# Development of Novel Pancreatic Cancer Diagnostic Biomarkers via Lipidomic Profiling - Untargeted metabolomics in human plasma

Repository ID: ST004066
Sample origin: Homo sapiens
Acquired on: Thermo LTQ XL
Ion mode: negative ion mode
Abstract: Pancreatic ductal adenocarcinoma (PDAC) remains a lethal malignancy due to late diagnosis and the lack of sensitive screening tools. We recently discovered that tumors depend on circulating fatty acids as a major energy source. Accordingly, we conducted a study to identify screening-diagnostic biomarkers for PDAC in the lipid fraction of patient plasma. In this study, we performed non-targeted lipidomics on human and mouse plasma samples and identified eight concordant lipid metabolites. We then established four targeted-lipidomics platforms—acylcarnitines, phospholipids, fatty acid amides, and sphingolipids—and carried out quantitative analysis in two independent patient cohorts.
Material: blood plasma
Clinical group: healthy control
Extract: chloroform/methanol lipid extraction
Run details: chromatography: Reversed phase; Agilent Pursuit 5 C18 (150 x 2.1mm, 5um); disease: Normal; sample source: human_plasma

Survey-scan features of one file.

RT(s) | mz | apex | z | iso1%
566 | 129.0 | 1.9e4 | - | -
569 | 855.7 | 4.0e4 | 1 | 53
575 | 638.6 | 1.8e4 | - | -
582 | 157.0 | 2.2e4 | - | -
588 | 227.0 | 1.5e4 | - | -
589 | 105.0 | 2.2e4 | - | -
592 | 690.6 | 2.0e4 | - | -
607 | 159.1 | 2.2e4 | - | -
614 | 130.0 | 4.5e4 | - | -
615 | 138.0 | 1.9e4 | - | -
617 | 113.0 | 5.7e5 | - | -
617 | 173.1 | 5.5e4 | - | -
617 | 187.1 | 3.0e4 | - | -
617 | 344.0 | 2.6e4 | - | -
617 | 201.1 | 2.5e4 | - | -
617 | 145.1 | 2.3e4 | - | -
617 | 293.2 | 1.9e4 | - | -
617 | 229.2 | 1.9e4 | - | -
624 | 227.0 | 2.1e4 | - | -
625 | 175.0 | 3.9e4 | - | -
626 | 249.0 | 1.6e5 | - | -
626 | 181.0 | 1.5e5 | - | -
626 | 316.9 | 7.3e4 | - | -
626 | 384.9 | 2.6e4 | - | -
630 | 103.0 | 5.5e4 | - | -
632 | 238.9 | 4.1e4 | - | -
632 | 306.9 | 2.5e4 | - | -
632 | 243.0 | 2.0e4 | - | -
637 | 170.9 | 2.6e4 | - | -
640 | 138.0 | 1.7e4 | - | -
645 | 129.0 | 1.9e4 | - | -
645 | 831.7 | 5.2e4 | 1 | 56
648 | 857.7 | 7.2e4 | 1 | 50
649 | 111.0 | 2.1e4 | - | -
649 | 233.2 | 1.0e4 | - | -
650 | 127.0 | 1.2e4 | - | -
650 | 91.0 | 1.3e4 | - | -
660 | 138.0 | 2.0e4 | - | -
660 | 229.2 | 1.4e4 | - | -
664 | 157.0 | 1.7e4 | - | -
669 | 159.1 | 2.3e4 | - | -
669 | 201.1 | 2.1e4 | - | -
678 | 666.6 | 5.3e4 | 1 | 48
679 | 692.6 | 5.6e4 | 1 | 45
680 | 682.6 | 2.6e4 | - | -
685 | 105.0 | 2.5e4 | - | -
686 | 157.0 | 2.0e4 | - | -
692 | 201.1 | 1.6e4 | - | -
693 | 159.1 | 1.8e4 | - | -
701 | 692.6 | 2.5e4 | - | -
710 | 159.1 | 1.8e4 | - | -
711 | 845.7 | 1.9e4 | - | -
711 | 201.1 | 1.8e4 | - | -
715 | 138.0 | 1.6e4 | - | -
721 | 145.1 | 2.0e4 | - | -
739 | 240.9 | 1.8e4 | - | -
740 | 680.6 | 2.8e4 | - | -
761 | 384.9 | 3.8e4 | - | -
761 | 159.1 | 2.1e4 | - | -
761 | 240.9 | 1.7e4 | - | -
763 | 187.1 | 2.6e4 | - | -
773 | 229.2 | 1.5e4 | - | -
775 | 145.1 | 1.9e4 | - | -
779 | 859.7 | 2.4e4 | - | -
783 | 138.0 | 1.6e4 | - | -
785 | 201.1 | 1.9e4 | - | -
788 | 157.0 | 1.8e4 | - | -
816 | 694.6 | 5.3e4 | 1 | 43
817 | 684.6 | 3.8e4 | - | -
832 | 145.1 | 1.7e4 | - | -
844 | 201.1 | 1.8e4 | - | -
856 | 240.9 | 2.0e4 | - | -
858 | 310.9 | 1.9e4 | - | -
898 | 138.0 | 1.9e4 | - | -
899 | 187.1 | 2.7e4 | - | -
909 | 201.1 | 1.9e4 | - | -
911 | 145.1 | 1.9e4 | - | -
915 | 138.0 | 1.8e4 | - | -
947 | 233.2 | 1.6e4 | - | -
966 | 159.1 | 1.8e4 | - | -
998 | 310.9 | 1.7e4 | - | -
1027 | 228.9 | 2.1e4 | - | -
1028 | 139.0 | 2.1e4 | - | -
1032 | 147.0 | 7.0e4 | - | -
1032 | 119.9 | 4.5e4 | - | -
1046 | 105.0 | 5.7e4 | - | -
1051 | 238.9 | 1.2e5 | - | -
1051 | 384.9 | 1.2e5 | - | -
1051 | 170.9 | 6.4e4 | - | -
1051 | 249.0 | 5.6e5 | - | -
1051 | 316.9 | 3.0e5 | - | -
1051 | 362.9 | 9.5e4 | - | -
1051 | 306.9 | 8.3e4 | - | -
1054 | 378.9 | 8.1e4 | - | -
1057 | 159.0 | 6.4e5 | 1 | 12
1057 | 227.0 | 4.0e5 | - | -
1057 | 310.9 | 1.6e5 | - | -
1057 | 295.0 | 1.5e5 | - | -
1057 | 216.9 | 8.8e4 | - | -
1057 | 288.9 | 1.8e5 | - | -
1057 | 304.9 | 9.9e4 | - | -
1057 | 273.0 | 9.6e4 | - | -
1057 | 148.9 | 9.2e4 | - | -
1060 | 232.9 | 7.5e4 | - | -
1060 | 191.9 | 7.2e4 | - | -
1064 | 129.0 | 4.8e4 | - | -
1074 | 147.0 | 1.6e5 | - | -
1074 | 344.0 | 1.3e5 | - | -
1081 | 119.9 | 9.1e4 | - | -
1089 | 306.9 | 7.1e4 | - | -
1094 | 91.0 | 3.3e5 | - | -
1106 | 91.0 | 5.0e5 | - | -
1112 | 97.0 | 5.9e4 | - | -
1119 | 91.0 | 2.9e5 | - | -
1126 | 91.0 | 5.5e5 | - | -
1138 | 91.0 | 4.2e5 | - | -
1145 | 91.0 | 5.1e5 | - | -
1158 | 306.9 | 7.2e4 | - | -
1173 | 306.9 | 5.6e4 | - | -
1192 | 91.0 | 6.3e5 | - | -
